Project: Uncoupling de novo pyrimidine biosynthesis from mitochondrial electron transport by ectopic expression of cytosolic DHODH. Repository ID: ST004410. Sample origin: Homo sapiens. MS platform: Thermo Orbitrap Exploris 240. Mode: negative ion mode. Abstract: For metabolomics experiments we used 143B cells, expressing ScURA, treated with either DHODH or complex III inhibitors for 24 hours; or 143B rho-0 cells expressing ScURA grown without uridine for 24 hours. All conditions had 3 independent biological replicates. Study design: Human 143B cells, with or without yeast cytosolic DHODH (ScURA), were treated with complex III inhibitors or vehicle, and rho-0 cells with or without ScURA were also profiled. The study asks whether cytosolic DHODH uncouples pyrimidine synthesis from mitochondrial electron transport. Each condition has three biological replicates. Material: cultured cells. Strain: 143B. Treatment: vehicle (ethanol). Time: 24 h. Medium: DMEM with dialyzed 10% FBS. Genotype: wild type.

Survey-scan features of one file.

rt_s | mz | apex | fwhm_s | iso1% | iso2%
1058 | 214.937 | 1.6e5 | 6 | - | -
1059 | 84.009 | 2.4e5 | 18 | - | -
1059 | 170.028 | 1.1e5 | 5 | - | -
1060 | 342.895 | 2.1e5 | 14 | - | -
1061 | 221.155 | 2.3e5 | 4 | - | -
1064 | 60.986 | 5.8e5 | 8 | - | -
1064 | 184.968 | 1.8e5 | 8 | - | -
1064 | 270.216 | 1.3e5 | 11 | - | -
1065 | 334.896 | 3.6e5 | 8 | - | -
1065 | 61.010 | 1.5e5 | 10 | - | -
1065 | 90.971 | 1.4e5 | 11 | - | -
1066 | 140.978 | 2.1e5 | 9 | - | -
1066 | 294.916 | 2.1e5 | 38 | - | -
1066 | 298.906 | 1.6e5 | 6 | - | -
1066 | 63.809 | 9.9e4 | 12 | - | -
1067 | 162.960 | 4.1e5 | 22 | - | -
1067 | 156.946 | 3.8e5 | 8 | - | -
1067 | 116.929 | 3.7e5 | 14 | - | -
1067 | 244.906 | 1.3e5 | 8 | - | -
1069 | 131.071 | 1.9e5 | 19 | - | -
1070 | 271.228 | 1.1e5 | 5 | - | -
1071 | 115.040 | 3.4e5 | 33 | - | -
1071 | 71.014 | 1.6e5 | 8 | - | -
1073 | 269.249 | 2.3e5 | 68 | - | -
1073 | 74.025 | 2.3e5 | 34 | - | -
1073 | 78.959 | 2.1e5 | 14 | - | -
1073 | 87.045 | 2.0e5 | 11 | - | -
1073 | 98.967 | 1.9e5 | 17 | - | -
1073 | 199.134 | 1.6e5 | 6 | - | -
1074 | 258.913 | 6.6e5 | 58 | - | -
1075 | 156.946 | 3.3e5 | 19 | - | -
1076 | 196.939 | 1.4e6 | 8 | - | -
1076 | 80.965 | 5.4e5 | 8 | - | -
1077 | 61.000 | 6.0e5 | 9 | - | -
1078 | 342.895 | 2.2e5 | 7 | - | -
1078 | 140.978 | 1.9e5 | 9 | - | -
1079 | 60.987 | 5.6e5 | 8 | - | -
1079 | 61.002 | 1.6e5 | 8 | - | -
1080 | 89.043 | 1.8e5 | 29 | - | -
1082 | 205.160 | 5.6e5 | 17 | - | -
1082 | 184.968 | 1.4e5 | 7 | - | -
1085 | 224.166 | 1.8e5 | 35 | - | -
1087 | 199.170 | 6.1e5 | 30 | - | -
1087 | 293.176 | 2.4e5 | 20 | - | -
1087 | 162.982 | 2.3e5 | 25 | - | -
1087 | 244.906 | 1.8e5 | 5 | - | -
1087 | 285.271 | 1.7e5 | 14 | - | -
1088 | 226.862 | 5.0e5 | 32 | - | -
1088 | 128.997 | 2.5e5 | 28 | - | -
1088 | 184.961 | 2.5e5 | 37 | - | -
1088 | 94.993 | 1.5e5 | 9 | - | -
1088 | 298.906 | 1.5e5 | 19 | - | -
1090 | 84.009 | 2.8e5 | 30 | - | -
1091 | 162.960 | 4.7e5 | 11 | - | -
1091 | 297.244 | 3.1e5 | 30 | - | -
1091 | 213.186 | 1.3e5 | 9 | - | -
1092 | 416.866 | 2.1e5 | 12 | - | -
1092 | 85.030 | 2.1e5 | 42 | - | -
1093 | 364.877 | 2.6e5 | 22 | - | -
1094 | 237.134 | 3.9e5 | 23 | - | -
1094 | 165.041 | 1.9e5 | 13 | - | -
1095 | 101.061 | 1.7e6 | 146 | - | -
1095 | 98.967 | 1.6e5 | 23 | - | -
1097 | 193.108 | 1.5e5 | 5 | - | -
1099 | 196.939 | 8.1e5 | 9 | - | -
1099 | 221.155 | 1.8e5 | 19 | - | -
1101 | 174.957 | 1.2e6 | 13 | - | -
1101 | 430.849 | 2.3e5 | 11 | - | -
1102 | 156.946 | 2.1e5 | 18 | - | -
1103 | 129.056 | 2.7e5 | 63 | - | -
1104 | 157.087 | 2.7e5 | 50 | - | -
1105 | 140.978 | 3.3e5 | 22 | - | -
1106 | 185.155 | 1.8e5 | 22 | - | -
1106 | 268.924 | 1.8e5 | 32 | - | -
1106 | 158.944 | 1.1e5 | 7 | - | -
1107 | 293.176 | 2.2e5 | 9 | - | -
1107 | 161.046 | 1.5e5 | 7 | - | -
1108 | 281.161 | 2.7e5 | 25 | - | -
1108 | 213.150 | 1.6e5 | 8 | - | -
1109 | 162.960 | 5.5e5 | 34 | - | -
1109 | 184.961 | 2.4e5 | 31 | - | -
1109 | 166.994 | 1.5e5 | 10 | - | -
1110 | 196.939 | 5.1e5 | 10 | - | -
1111 | 89.043 | 2.8e5 | 11 | - | -
1111 | 290.029 | 1.6e5 | 11 | - | -
1113 | 199.134 | 1.8e5 | 4 | - | -
1114 | 312.914 | 1.8e5 | 17 | - | -
1115 | 206.047 | 1.5e5 | 11 | - | -
1116 | 174.957 | 8.7e5 | 20 | - | -
1116 | 89.024 | 3.1e5 | 7 | - | -
1116 | 165.041 | 2.0e5 | 25 | - | -
1118 | 87.045 | 2.6e5 | 17 | - | -
1120 | 166.957 | 1.3e5 | 10 | - | -
1121 | 224.166 | 1.8e5 | 23 | - | -
1122 | 146.966 | 1.9e5 | 8 | - | -
1122 | 85.030 | 1.9e5 | 19 | - | -
1123 | 224.916 | 2.3e5 | 59 | - | -
1123 | 199.000 | 2.2e5 | 17 | - | -
1124 | 226.863 | 5.3e5 | 31 | - | -
1125 | 196.939 | 4.3e5 | 8 | - | -
1126 | 84.009 | 2.2e5 | 59 | - | -
1126 | 430.993 | 1.6e5 | 12 | - | -
1127 | 204.913 | 2.0e5 | 26 | - | -
1127 | 157.087 | 1.9e5 | 29 | - | -
1127 | 350.870 | 1.7e5 | 28 | - | -
1127 | 60.987 | 4.9e5 | 5 | - | -
1127 | 285.271 | 2.2e5 | 7 | - | -
1128 | 312.011 | 3.1e5 | 31 | - | -
1129 | 61.000 | 6.4e5 | 6 | - | -
1129 | 188.939 | 4.7e5 | 17 | - | -
1129 | 268.924 | 2.8e5 | 51 | - | -
1130 | 60.986 | 6.6e5 | 5 | - | -
1131 | 131.071 | 2.2e5 | 15 | - | -
1131 | 377.982 | 1.8e5 | 11 | - | -
1132 | 165.041 | 1.7e5 | 15 | - | -
1132 | 281.161 | 1.6e5 | 6 | - | -
1133 | 162.960 | 6.1e5 | 63 | - | -
1133 | 184.968 | 2.1e5 | 28 | - | -
1133 | 89.043 | 1.9e5 | 22 | - | -
1134 | 143.108 | 2.1e5 | 13 | - | -
1136 | 162.982 | 2.3e5 | 33 | - | -
1136 | 98.967 | 1.6e5 | 13 | - | -
1136 | 74.025 | 1.5e5 | 5 | - | -
1137 | 206.950 | 2.7e5 | 41 | - | -
1138 | 128.997 | 2.9e5 | 87 | - | -
1138 | 430.993 | 2.3e5 | 13 | - | -
1143 | 117.019 | 2.4e5 | 7 | - | -
1144 | 310.878 | 2.7e5 | 23 | - | -
1144 | 271.228 | 1.7e5 | 8 | - | -
1144 | 115.076 | 1.3e5 | 20 | - | -
1145 | 116.929 | 4.8e5 | 5 | - | -
1146 | 184.968 | 2.8e5 | 18 | - | -
1146 | 440.860 | 1.8e5 | 15 | - | -
1146 | 169.098 | 1.7e5 | 14 | - | -
1147 | 199.000 | 1.9e5 | 8 | - | -
1149 | 68.996 | 2.4e5 | 32 | - | -
1149 | 143.071 | 2.0e5 | 10 | - | -
1149 | 293.176 | 1.9e5 | 11 | - | -
1151 | 224.166 | 1.7e5 | 11 | - | -
1152 | 60.987 | 5.1e5 | 12 | - | -
1152 | 87.009 | 1.6e5 | 6 | - | -
1153 | 60.999 | 5.5e5 | 9 | - | -
1153 | 206.047 | 2.3e5 | 44 | - | -
1153 | 213.150 | 1.5e5 | 15 | - | -
1154 | 257.240 | 4.9e5 | 8 | - | -
1154 | 271.228 | 2.3e5 | 22 | - | -
1155 | 226.863 | 5.2e5 | 27 | - | -
1155 | 269.249 | 2.2e5 | 48 | - | -
1155 | 290.029 | 2.2e5 | 17 | - | -
1158 | 60.987 | 7.4e5 | 10 | - | -
1159 | 60.999 | 4.5e5 | 9 | - | -
1161 | 157.123 | 3.5e5 | 15 | - | -
1161 | 143.108 | 1.7e5 | 6 | - | -
1162 | 89.043 | 1.8e5 | 7 | - | -
1163 | 430.993 | 2.6e5 | 9 | - | -
1163 | 165.041 | 1.9e5 | 12 | - | -
1164 | 61.000 | 7.5e5 | 11 | - | -
1164 | 60.987 | 5.2e5 | 6 | - | -
1164 | 294.904 | 3.9e5 | 7 | - | -
1165 | 244.906 | 2.8e5 | 64 | - | -
1165 | 311.169 | 2.0e5 | 12 | - | -
1166 | 293.176 | 1.9e5 | 10 | - | -
1167 | 115.077 | 1.8e5 | 21 | - | -
1169 | 400.867 | 5.1e5 | 17 | - | -
1169 | 312.011 | 2.6e5 | 33 | - | -
1170 | 102.064 | 1.7e5 | 9 | - | -
1171 | 206.950 | 2.7e5 | 19 | - | -
1171 | 87.009 | 1.7e5 | 12 | - | -
1172 | 206.047 | 1.6e5 | 11 | - | -
1173 | 310.878 | 2.3e5 | 16 | - | -
1174 | 213.150 | 1.5e5 | 10 | - | -
1175 | 285.271 | 1.5e5 | 6 | - | -
1176 | 143.071 | 1.4e5 | 9 | - | -
1177 | 199.134 | 2.2e5 | 26 | - | -
1178 | 87.045 | 2.1e5 | 7 | - | -
1178 | 377.982 | 1.9e5 | 11 | - | -
1180 | 416.841 | 2.5e5 | 10 | - | -
1182 | 129.056 | 2.9e5 | 15 | - | -
1182 | 299.027 | 1.8e5 | 8 | - | -
1183 | 185.118 | 2.9e5 | 58 | - | -
1183 | 146.966 | 2.3e5 | 20 | - | -
1183 | 184.968 | 1.8e5 | 7 | - | -
1183 | 146.025 | 1.5e5 | 16 | - | -
1184 | 269.249 | 1.9e5 | 11 | - | -
1185 | 115.076 | 1.2e5 | 10 | - | -
1185 | 89.043 | 1.9e5 | 17 | - | -
1185 | 157.087 | 1.8e5 | 15 | - | -
1186 | 281.161 | 1.7e5 | 9 | - | -
1187 | 101.061 | 1.5e6 | 25 | - | -
1187 | 80.012 | 2.1e5 | 16 | - | -
1187 | 285.271 | 1.4e5 | 6 | - | -
1189 | 235.122 | 2.7e5 | 27 | - | -
1189 | 185.155 | 1.9e5 | 7 | - | -
1190 | 350.869 | 2.1e5 | 59 | - | -
1191 | 68.996 | 3.2e5 | 46 | - | -
1191 | 312.011 | 2.8e5 | 21 | - | -
1191 | 204.913 | 2.7e5 | 60 | - | -
1192 | 85.030 | 2.6e5 | 66 | - | -
1192 | 131.071 | 1.9e5 | 28 | - | -
1193 | 61.000 | 6.0e5 | 11 | - | -
1194 | 60.986 | 6.6e5 | 9 | - | -
1194 | 310.878 | 2.7e5 | 35 | - | -
1194 | 87.009 | 2.5e5 | 39 | - | -
1196 | 184.961 | 2.8e5 | 70 | - | -
1196 | 311.169 | 1.9e5 | 11 | - | -
1198 | 61.004 | 2.3e5 | 27 | - | -
1199 | 440.860 | 2.0e5 | 57 | - | -
1199 | 430.993 | 2.0e5 | 6 | - | -
1200 | 205.160 | 2.5e5 | 13 | - | -
1200 | 325.185 | 2.3e5 | 27 | - | -
1201 | 185.155 | 1.7e5 | 19 | - | -
1202 | 143.108 | 2.2e5 | 9 | - | -
1203 | 162.960 | 4.8e5 | 17 | - | -
1203 | 157.087 | 2.3e5 | 11 | - | -
1206 | 311.169 | 2.1e5 | 6 | - | -
1207 | 228.932 | 1.1e6 | 181 | - | -
1207 | 115.077 | 2.1e5 | 16 | - | -
1207 | 184.968 | 1.7e5 | 29 | - | -
1208 | 226.864 | 5.6e5 | 55 | - | -
1208 | 334.896 | 5.6e5 | 29 | - | -
1208 | 89.043 | 1.7e5 | 8 | - | -
1209 | 157.123 | 3.9e5 | 18 | - | -
1209 | 199.000 | 2.2e5 | 10 | - | -
1209 | 350.869 | 1.7e5 | 6 | - | -
1210 | 166.994 | 1.4e5 | 9 | - | -
1210 | 63.809 | 1.1e5 | 7 | - | -
1211 | 60.996 | 9.3e5 | 6 | - | -
1211 | 60.986 | 5.7e5 | 10 | - | -
1212 | 61.000 | 6.9e5 | 8 | - | -
1212 | 84.009 | 2.4e5 | 149 | - | -
1212 | 430.993 | 1.6e5 | 13 | - | -
1212 | 169.098 | 1.4e5 | 19 | - | -
1216 | 204.913 | 3.0e5 | 15 | - | -
1216 | 281.161 | 2.4e5 | 44 | - | -
1216 | 206.047 | 2.2e5 | 45 | - | -
1217 | 98.025 | 3.6e5 | 26 | - | -
1217 | 89.043 | 1.7e5 | 9 | - | -
1217 | 122.968 | 4.0e5 | 32 | - | -
1217 | 269.249 | 1.7e5 | 21 | - | -
1219 | 87.045 | 2.5e5 | 22 | - | -
1220 | 60.999 | 4.2e5 | 11 | - | -
1220 | 60.009 | 2.8e5 | 9 | - | -
1220 | 98.967 | 2.3e5 | 19 | - | -
1221 | 143.071 | 2.2e5 | 55 | - | -
1222 | 285.271 | 2.7e5 | 13 | - | -
1222 | 143.108 | 1.7e5 | 10 | - | -
1223 | 117.019 | 3.2e5 | 25 | - | -
1223 | 165.041 | 2.3e5 | 15 | - | -
1228 | 60.986 | 6.7e5 | 6 | - | -
1230 | 60.991 | 1.1e6 | 10 | - | -
1230 | 325.185 | 2.5e5 | 14 | - | -
1230 | 169.098 | 1.9e5 | 5 | - | -
1233 | 293.176 | 2.9e5 | 98 | - | -
1233 | 131.071 | 1.9e5 | 29 | - | -
1235 | 162.960 | 5.3e5 | 19 | - | -
1236 | 226.865 | 4.7e5 | 12 | - | -
1236 | 80.012 | 2.4e5 | 27 | - | -
1236 | 213.150 | 2.3e5 | 11 | - | -
1236 | 285.271 | 1.9e5 | 6 | - | -
1237 | 71.014 | 1.8e5 | 5 | - | -
1238 | 60.009 | 2.1e5 | 36 | - | -
1238 | 269.249 | 2.0e5 | 16 | - | -
1239 | 430.993 | 1.8e5 | 33 | - | -
1241 | 87.009 | 1.6e5 | 12 | - | -
1243 | 143.108 | 2.1e5 | 6 | - | -
1244 | 199.170 | 6.2e5 | 44 | - | -
1245 | 226.862 | 5.7e5 | 26 | - | -
1245 | 185.155 | 1.7e5 | 14 | - | -
1245 | 416.841 | 1.4e5 | 8 | - | -
1246 | 98.967 | 1.6e5 | 8 | - | -
1247 | 199.000 | 1.9e5 | 17 | - | -
1248 | 205.160 | 2.7e5 | 67 | - | -
1248 | 290.029 | 1.9e5 | 6 | - | -
1249 | 213.150 | 1.5e5 | 9 | - | -
1250 | 60.987 | 6.3e5 | 12 | - | -
1251 | 281.161 | 2.0e5 | 19 | - | -
1251 | 184.968 | 1.7e5 | 35 | - | -
1256 | 350.869 | 2.2e5 | 13 | - | -
1256 | 285.271 | 1.8e5 | 14 | - | -
1257 | 89.043 | 2.1e5 | 61 | - | -
1257 | 271.228 | 1.7e5 | 8 | - | -
1258 | 162.982 | 2.8e5 | 19 | - | -
1259 | 199.134 | 1.5e5 | 8 | - | -
1260 | 312.914 | 2.8e5 | 24 | - | -
1261 | 61.005 | 2.7e5 | 13 | - | -
1261 | 269.249 | 2.6e5 | 28 | - | -
1261 | 290.029 | 2.2e5 | 14 | - | -
1261 | 268.924 | 2.0e5 | 19 | - | -
1261 | 224.166 | 1.5e5 | 15 | - | -
1261 | 146.025 | 1.4e5 | 8 | - | -
1262 | 87.045 | 2.8e5 | 9 | - | -
1262 | 244.906 | 2.6e5 | 37 | - | -
1262 | 87.009 | 2.1e5 | 47 | - | -
1263 | 185.155 | 1.8e5 | 11 | - | -
1263 | 311.169 | 1.4e5 | 28 | - | -
1264 | 185.118 | 2.7e5 | 66 | - | -
1265 | 226.864 | 5.0e5 | 13 | - | -
1265 | 325.184 | 2.3e5 | 9 | - | -
1265 | 417.975 | 1.6e5 | 11 | - | -
1266 | 60.986 | 6.9e5 | 11 | - | -
1266 | 430.993 | 2.0e5 | 30 | - | -
1267 | 101.061 | 1.7e6 | 77 | - | -
1267 | 60.999 | 5.9e5 | 12 | - | -
1267 | 80.012 | 1.4e5 | 11 | - | -
1268 | 165.041 | 2.1e5 | 59 | - | -
1269 | 185.082 | 2.1e5 | 5 | - | -
1269 | 271.228 | 1.8e5 | 8 | - | -
1269 | 264.908 | 9.8e4 | 7 | - | -
1270 | 235.121 | 2.5e5 | 10 | - | -
1270 | 224.166 | 1.9e5 | 18 | - | -
1270 | 166.994 | 1.8e5 | 5 | - | -
1272 | 268.924 | 3.0e5 | 6 | - | -
1272 | 199.000 | 2.7e5 | 17 | - | -
1272 | 204.913 | 2.1e5 | 54 | - | -
1272 | 377.982 | 1.9e5 | 11 | - | -
1273 | 285.271 | 2.7e5 | 6 | - | -
1275 | 440.860 | 1.6e5 | 12 | - | -
1277 | 98.967 | 1.8e5 | 10 | - | -
1278 | 312.011 | 3.7e5 | 15 | - | -
1278 | 244.906 | 2.3e5 | 5 | - | -
1279 | 235.121 | 2.7e5 | 7 | - | -
1279 | 290.029 | 1.9e5 | 13 | - | -
1282 | 115.077 | 2.2e5 | 15 | - | -
1282 | 154.087 | 1.1e5 | 8 | - | -
1283 | 143.108 | 1.9e5 | 17 | - | -
1283 | 268.924 | 1.7e5 | 22 | - | -
1284 | 61.000 | 4.9e5 | 12 | - | -
1284 | 140.978 | 2.5e5 | 32 | - | -
1285 | 60.986 | 6.2e5 | 14 | - | -
1286 | 312.914 | 1.9e5 | 20 | - | -
1286 | 271.228 | 1.6e5 | 8 | - | -
1287 | 128.997 | 4.3e5 | 13 | - | -
1287 | 297.244 | 2.9e5 | 21 | - | -
1288 | 281.161 | 2.3e5 | 24 | - | -
1288 | 143.071 | 1.7e5 | 7 | - | -
1289 | 169.098 | 2.3e5 | 59 | - | -
1289 | 102.064 | 1.3e5 | 6 | - | -
1290 | 71.014 | 2.0e5 | 11 | - | -
1291 | 226.863 | 5.4e5 | 27 | - | -
1291 | 87.045 | 2.3e5 | 25 | - | -
1292 | 61.000 | 5.2e5 | 9 | - | -
1292 | 293.176 | 2.9e5 | 16 | - | -
1292 | 285.271 | 1.9e5 | 20 | - | -
1293 | 199.000 | 2.5e5 | 49 | - | -
1293 | 269.249 | 2.1e5 | 22 | - | -
1294 | 235.121 | 2.6e5 | 69 | - | -
1295 | 61.000 | 6.6e5 | 12 | - | -
1295 | 350.870 | 1.4e5 | 6 | - | -
1296 | 166.994 | 2.2e5 | 9 | - | -
1296 | 213.150 | 1.9e5 | 57 | - | -
1296 | 377.982 | 1.5e5 | 10 | - | -
1296 | 98.967 | 1.5e5 | 7 | - | -
1297 | 115.040 | 3.4e5 | 33 | - | -
1297 | 204.913 | 2.3e5 | 22 | - | -
1298 | 244.906 | 2.2e5 | 22 | - | -
1299 | 73.030 | 5.8e5 | 119 | - | -
1299 | 157.087 | 2.1e5 | 18 | - | -
1300 | 68.996 | 2.4e5 | 23 | - | -
1302 | 60.981 | 2.8e5 | 39 | - | -
1304 | 169.098 | 2.2e5 | 14 | - | -
1304 | 237.134 | 2.0e5 | 10 | - | -
1306 | 311.169 | 2.2e5 | 11 | - | -
1308 | 143.071 | 1.5e5 | 8 | - | -
1310 | 290.029 | 1.6e5 | 13 | - | -
1311 | 184.968 | 1.4e5 | 14 | - | -
1312 | 269.249 | 2.0e5 | 20 | - | -
1312 | 244.906 | 1.9e5 | 11 | - | -
1314 | 285.271 | 2.1e5 | 6 | - | -
1314 | 60.981 | 2.0e5 | 15 | - | -
1314 | 325.184 | 1.9e5 | 9 | - | -
1315 | 205.160 | 2.2e5 | 10 | - | -
1317 | 80.012 | 1.5e5 | 5 | - | -
1318 | 73.030 | 6.1e5 | 38 | - | -
1320 | 310.878 | 1.5e5 | 8 | - | -
1321 | 410.987 | 1.6e5 | 5 | - | -
1322 | 60.987 | 5.0e5 | 10 | - | -
1322 | 185.155 | 2.1e5 | 19 | - | -
1322 | 325.185 | 1.9e5 | 7 | - | -
1323 | 60.999 | 5.7e5 | 11 | - | -
1323 | 131.071 | 1.7e5 | 6 | - | -
1326 | 268.924 | 1.7e5 | 15 | - | -
1327 | 206.950 | 2.2e5 | 10 | - | -
1328 | 80.012 | 1.3e5 | 6 | - | -
1330 | 199.098 | 1.4e5 | 8 | - | -
1331 | 311.169 | 1.7e5 | 6 | - | -
1332 | 98.967 | 1.5e5 | 12 | - | -
1333 | 204.913 | 2.5e5 | 9 | - | -
1335 | 224.916 | 1.6e5 | 9 | - | -
1337 | 325.185 | 2.5e5 | 10 | - | -
1338 | 89.043 | 3.0e5 | 43 | - | -
1339 | 80.012 | 2.0e5 | 6 | - | -
1340 | 290.029 | 2.3e5 | 32 | - | -
1340 | 430.993 | 2.3e5 | 7 | - | -
1340 | 269.249 | 2.2e5 | 16 | - | -
1341 | 60.999 | 6.5e5 | 4 | - | -
1341 | 60.987 | 6.4e5 | 9 | - | -
1341 | 238.128 | 1.7e5 | 8 | - | -
1343 | 169.098 | 2.6e5 | 28 | - | -
1343 | 331.000 | 1.6e5 | 11 | - | -
1344 | 87.009 | 1.8e5 | 9 | - | -
